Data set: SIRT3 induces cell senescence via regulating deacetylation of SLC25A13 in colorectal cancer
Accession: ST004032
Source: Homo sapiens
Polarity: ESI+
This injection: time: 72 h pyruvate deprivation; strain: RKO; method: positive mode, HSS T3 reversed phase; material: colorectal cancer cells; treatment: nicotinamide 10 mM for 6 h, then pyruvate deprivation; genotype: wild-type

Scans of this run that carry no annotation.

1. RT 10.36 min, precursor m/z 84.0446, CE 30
53.0028, 38
56.0501, 251
67.0546, 14
84.0447, 999

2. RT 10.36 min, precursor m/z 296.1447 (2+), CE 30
57.0705, 465
67.0547, 106
69.0703, 102
71.0860, 410
81.0702, 190
83.0858, 138
85.1014, 250
86.0967, 138
95.0856, 323
97.1013, 88
104.1070, 187
109.1011, 165
123.1166, 65
133.0645, 77
156.5177, 130
165.5229, 185
184.0726, 117
187.9819, 82
193.5359, 104
210.9977, 75
239.2362, 134
240.0983, 219
252.9546, 175
254.9875, 86
256.0018, 999
257.0041, 86
272.9975, 70
274.0123, 126
275.6317, 311
276.1335, 84
284.6366, 138
296.1464, 116
312.0280, 477
329.1766, 74
330.0384, 741
331.0419, 69

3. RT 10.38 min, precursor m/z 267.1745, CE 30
136.0612, 654
188.9235, 38
213.9555, 44
226.9395, 44
267.1746, 999

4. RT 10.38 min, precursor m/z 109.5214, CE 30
77.9990, 92
87.0043, 999
88.0044, 47
96.0094, 177

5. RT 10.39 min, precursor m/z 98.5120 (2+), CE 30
55.0548, 150
68.1932, 134
70.0655, 49
79.0546, 177
81.0702, 999
87.0042, 75
96.8412, 67

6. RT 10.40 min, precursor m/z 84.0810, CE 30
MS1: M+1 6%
53.0028, 165
56.0501, 999
84.0810, 208

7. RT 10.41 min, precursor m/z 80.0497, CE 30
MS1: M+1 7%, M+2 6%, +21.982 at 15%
53.0028, 580
53.0392, 168
53.9981, 127
54.0345, 93
65.0390, 25
66.0468, 26
67.9898, 24
80.0498, 999

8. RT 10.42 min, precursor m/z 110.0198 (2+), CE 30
77.9991, 79
87.0043, 999
87.5058, 46
88.0044, 167
96.0095, 159
97.0097, 171
98.5121, 128
113.9635, 242
115.9638, 46
131.9738, 137

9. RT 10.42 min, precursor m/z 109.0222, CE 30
77.9991, 88
86.0066, 78
87.0043, 999
96.0094, 159

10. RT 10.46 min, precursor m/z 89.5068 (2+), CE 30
61.0290, 424
72.0449, 434
72.0812, 999
72.9375, 164
74.9980, 67
77.9990, 69
86.5057, 76
87.0043, 867
87.5054, 41
91.0544, 100
96.0093, 159
97.0096, 82
98.5120, 154
108.9580, 91
113.9635, 736
115.9639, 104
131.9738, 512
154.9897, 96

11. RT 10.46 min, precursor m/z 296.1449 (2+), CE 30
57.0705, 611
67.0548, 133
69.0703, 140
71.0860, 592
81.0701, 247
83.0859, 259
85.1014, 392
86.0966, 138
95.0857, 409
97.1013, 130
104.1070, 234
109.1010, 234
133.0641, 90
136.0613, 176
156.5175, 139
165.0248, 96
165.5229, 167
184.0723, 166
193.5365, 115
214.9391, 96
239.2362, 128
240.0987, 340
252.9540, 140
256.0016, 999
256.0235, 79
257.0047, 83
274.0113, 143
275.6317, 313
279.2303, 91
284.6368, 150
296.1477, 146
312.0282, 461
314.0274, 175
329.1749, 107
330.0386, 746
332.0384, 102

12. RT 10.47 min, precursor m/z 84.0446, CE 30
53.0028, 39
56.0501, 230
67.0548, 11
84.0447, 999

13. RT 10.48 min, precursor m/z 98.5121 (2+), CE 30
53.0392, 43
55.0549, 118
57.0341, 47
70.0656, 85
79.0546, 236
81.0702, 999

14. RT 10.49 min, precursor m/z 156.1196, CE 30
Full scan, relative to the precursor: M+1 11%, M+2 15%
72.9375, 56
74.9379, 196
77.0421, 85
92.9483, 88
93.0369, 46
105.0730, 999
110.0601, 49
110.0712, 66
113.9635, 72
114.9655, 48
115.9639, 812
128.0887, 98
131.9737, 43
132.9757, 45
133.1039, 352
133.9742, 434
156.1200, 52

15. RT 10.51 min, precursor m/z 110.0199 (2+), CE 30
77.9991, 87
86.5059, 53
87.0043, 999
87.5062, 59
88.0045, 482
96.0094, 185
97.0096, 384
98.5121, 135
99.5123, 93
106.0147, 47
113.9635, 249
115.9639, 116
131.9738, 145
133.9743, 56

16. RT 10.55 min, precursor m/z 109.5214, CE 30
77.9991, 88
86.0066, 44
87.0043, 999
88.0044, 53
96.0094, 175
97.0096, 55

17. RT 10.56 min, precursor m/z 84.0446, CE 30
53.0030, 58
56.0501, 276
67.0545, 13
84.0447, 999

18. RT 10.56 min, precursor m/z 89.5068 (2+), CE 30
61.0290, 175
72.0448, 145
72.0812, 474
72.9375, 159
75.4965, 79
77.9992, 80
84.5015, 44
87.0043, 999
87.5048, 44
91.0541, 45
96.0094, 199
96.8422, 104
98.5121, 179
108.9580, 132
113.9635, 850
131.9738, 463
154.9895, 68

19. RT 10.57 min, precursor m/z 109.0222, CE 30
77.9990, 90
86.0066, 91
87.0043, 999
96.0094, 173

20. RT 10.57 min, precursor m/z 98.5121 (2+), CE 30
53.0391, 47
55.0548, 113
57.0340, 49
67.6184, 161
70.0656, 71
79.0546, 268
81.0702, 999
87.0043, 99
96.8430, 58
113.9637, 49
131.9737, 40

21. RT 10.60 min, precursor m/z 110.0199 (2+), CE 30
77.9990, 95
87.0043, 999
87.5059, 48
88.0044, 296
96.0094, 176
97.0096, 271
98.5121, 143
99.5123, 58
113.9635, 233
115.9639, 71
131.9738, 146

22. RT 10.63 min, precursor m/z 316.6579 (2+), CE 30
57.0705, 580
67.0547, 107
69.0704, 107
71.0860, 519
81.0702, 242
83.0858, 232
85.1015, 337
86.0967, 146
95.0857, 415
97.1013, 112
104.1070, 218
109.1011, 217
123.1166, 131
156.5177, 166
165.5231, 207
184.0728, 156
193.5360, 123
239.2359, 207
240.0983, 446
252.9548, 160
256.0016, 999
274.0110, 116
275.6319, 804
276.1333, 243
284.6371, 328
285.1389, 93
293.6428, 145
296.1459, 365
296.6462, 128
312.0280, 626
314.0286, 200
329.1759, 117
330.0387, 875
331.0410, 108
332.0395, 159
353.0543, 91

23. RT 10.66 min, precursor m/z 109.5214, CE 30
77.9990, 79
86.0067, 47
87.0043, 999
88.0044, 120
96.0094, 161
97.0096, 128

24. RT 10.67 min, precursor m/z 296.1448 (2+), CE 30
57.0705, 598
67.0547, 114
69.0704, 121
71.0860, 582
81.0702, 248
83.0859, 230
85.1014, 350
86.0967, 170
95.0856, 391
96.8400, 127
97.1013, 134
104.1070, 195
109.1009, 164
123.1167, 125
133.0643, 150
136.0612, 131
156.5181, 159
165.5231, 149
184.0730, 168
193.5354, 121
239.2365, 92
240.0984, 310
252.9553, 171
256.0017, 999
256.0239, 87
274.0113, 160
275.6325, 372
276.1349, 97
279.2302, 92
284.6373, 151
296.1490, 139
312.0280, 456
314.0282, 147
330.0384, 800
331.0411, 94
353.0555, 98

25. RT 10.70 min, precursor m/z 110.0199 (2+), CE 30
77.9991, 91
86.5057, 41
87.0043, 999
87.5059, 64
88.0045, 488
96.0094, 207
97.0096, 467
98.5121, 146
99.5123, 125
106.0148, 44
108.5176, 42
113.9635, 225
115.9639, 127
131.9738, 129
133.9742, 62

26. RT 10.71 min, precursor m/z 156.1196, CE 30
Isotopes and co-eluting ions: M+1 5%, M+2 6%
72.9375, 40
74.9379, 146
77.0421, 89
92.9482, 71
93.0368, 43
105.0730, 999
113.9636, 49
114.9658, 40
115.9639, 619
128.0886, 96
133.1039, 355
133.9742, 298
156.1200, 45

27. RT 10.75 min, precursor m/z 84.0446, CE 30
53.0028, 49
56.0501, 264
67.0545, 12
84.0447, 999

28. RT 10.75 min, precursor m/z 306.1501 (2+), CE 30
57.0704, 48
58.0657, 75
67.0548, 455
67.6676, 143
67.6717, 361
69.0704, 70
81.0702, 764
83.0859, 179
84.0446, 204
93.0700, 60
95.0856, 999
96.8387, 126
96.8451, 78
97.1009, 67
107.0857, 47
109.1010, 516
121.1008, 72
123.1165, 225
130.0493, 175
137.0450, 43
137.1317, 60
140.1435, 52
151.1478, 48
159.1158, 54
165.1629, 65
173.1319, 75
179.1790, 48
187.1477, 67
191.1418, 44
205.1584, 51
209.1532, 62
223.1684, 69
231.0427, 47
237.1835, 63
272.0232, 53
427.3290, 53

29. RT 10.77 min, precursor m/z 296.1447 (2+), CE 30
57.0705, 406
67.0547, 87
69.0703, 78
71.0860, 372
81.0702, 151
83.0858, 142
85.1014, 224
86.0966, 87
95.0857, 259
97.1013, 68
104.1070, 131
109.1010, 121
123.1162, 61
133.0643, 999
156.5174, 121
165.5233, 128
184.0725, 88
193.5364, 70
214.9394, 48
239.2355, 75
240.0983, 189
252.9542, 115
256.0016, 739
257.0052, 57
274.0116, 87
275.6319, 319
276.1324, 56
284.6370, 100
285.1386, 50
296.1461, 100
312.0278, 339
314.0280, 74
329.1757, 65
330.0382, 597
331.0404, 58
332.0378, 53

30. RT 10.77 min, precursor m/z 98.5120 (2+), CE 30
53.0392, 55
55.0548, 146
57.0340, 46
67.8511, 61
70.0656, 96
71.0496, 45
79.0546, 259
81.0702, 999
87.0041, 48
100.0757, 68

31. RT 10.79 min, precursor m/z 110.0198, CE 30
77.9990, 61
87.0043, 999
88.0045, 840
96.0094, 189
97.0096, 850
106.0149, 80

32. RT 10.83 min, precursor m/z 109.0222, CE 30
77.9990, 87
86.0067, 90
87.0043, 999
96.0094, 182

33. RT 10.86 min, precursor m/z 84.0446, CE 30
53.0029, 51
56.0501, 249
57.0534, 12
67.0546, 14
84.0447, 999

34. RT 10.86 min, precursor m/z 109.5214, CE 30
77.9991, 83
86.0065, 41
87.0043, 999
88.0045, 182
96.0094, 160
97.0097, 148

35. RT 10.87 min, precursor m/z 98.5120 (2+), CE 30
55.0549, 127
57.0340, 48
70.0656, 81
79.0546, 219
81.0702, 999
100.0758, 51

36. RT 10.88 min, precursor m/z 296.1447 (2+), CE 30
57.0705, 144
71.0860, 119
81.0702, 61
83.0858, 56
85.1014, 67
95.0857, 90
104.1070, 51
109.1012, 55
133.0643, 999
156.5177, 42
184.0727, 43
240.0983, 78
252.9545, 40
256.0015, 226
275.6319, 86
312.0278, 112
330.0387, 159

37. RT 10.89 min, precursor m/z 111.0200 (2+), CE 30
78.9992, 43
87.0042, 45
87.5059, 49
88.0045, 999
89.0022, 259
97.0096, 942
98.0073, 245
99.5123, 199
100.5101, 54
106.0147, 95
108.5174, 72
115.9639, 238
116.9720, 70
117.9592, 63
133.9741, 119

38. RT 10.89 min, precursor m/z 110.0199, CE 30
77.9991, 79
87.0043, 999
88.0044, 430
96.0095, 190
97.0096, 388

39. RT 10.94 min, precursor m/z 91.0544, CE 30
59.9465, 8
65.0391, 125
73.0844, 38
83.9119, 9
88.0042, 17
89.0023, 17
91.0544, 999

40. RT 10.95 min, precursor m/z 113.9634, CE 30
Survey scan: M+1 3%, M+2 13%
72.9375, 999
73.0471, 44
86.0603, 48
86.0715, 97
90.9478, 407
91.0008, 53
91.0575, 94
100.0058, 59
108.9583, 88
113.9635, 201
